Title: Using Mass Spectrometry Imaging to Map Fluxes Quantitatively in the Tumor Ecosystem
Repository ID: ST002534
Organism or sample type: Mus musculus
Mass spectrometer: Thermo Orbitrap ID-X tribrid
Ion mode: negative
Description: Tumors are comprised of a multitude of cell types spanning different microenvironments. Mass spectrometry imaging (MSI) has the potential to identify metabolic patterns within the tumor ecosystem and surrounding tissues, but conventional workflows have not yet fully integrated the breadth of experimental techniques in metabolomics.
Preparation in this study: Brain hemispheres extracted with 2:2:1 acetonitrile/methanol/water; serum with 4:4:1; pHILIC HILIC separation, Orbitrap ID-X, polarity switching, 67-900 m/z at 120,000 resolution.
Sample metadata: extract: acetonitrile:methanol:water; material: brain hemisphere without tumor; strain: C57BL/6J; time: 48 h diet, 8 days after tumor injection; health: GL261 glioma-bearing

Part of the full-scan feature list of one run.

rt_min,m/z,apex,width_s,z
7.09,230.991,4.3e3,8,-
7.09,274.873,2.9e3,8,-
7.09,105.019,1.4e3,10,-
7.12,239.115,1.5e4,12,1
7.12,122.907,1.4e4,8,-
7.12,196.892,7.5e3,6,-
7.12,140.917,5.7e3,11,-
7.12,98.974,5.6e3,6,-
7.12,118.952,4.1e3,11,-
7.15,334.880,1.7e4,15,-
7.15,512.820,1.2e4,11,-
7.15,610.795,6.3e3,13,-
7.15,629.900,4.7e3,8,-
7.15,220.884,4.0e3,8,-
7.15,488.880,3.2e3,8,-
7.15,176.932,3.0e3,8,-
7.15,272.934,2.9e3,11,-
7.15,202.874,2.5e3,8,-
7.15,555.860,2.2e3,17,-
7.15,178.884,2.1e3,11,-
7.15,337.092,1.6e3,8,-
7.15,78.942,1.4e3,17,-
7.18,390.902,1.6e4,11,-
7.18,512.826,1.6e4,11,-
7.18,194.943,9.9e3,15,-
7.18,610.803,9.9e3,8,-
7.18,197.895,8.4e3,23,-
7.18,414.848,7.2e3,13,-
7.18,531.923,6.5e3,11,-
7.18,427.023,5.2e3,11,-
7.18,433.945,4.9e3,11,-
7.18,196.951,4.5e3,11,-
7.18,130.999,3.6e3,10,-
7.18,219.978,3.0e3,10,-
7.18,198.918,3.0e3,17,-
7.18,294.929,3.0e3,10,-
7.18,629.891,2.5e3,10,-
7.18,574.965,2.3e3,10,-
7.18,281.032,2.1e3,8,-
7.18,672.933,2.0e3,8,-
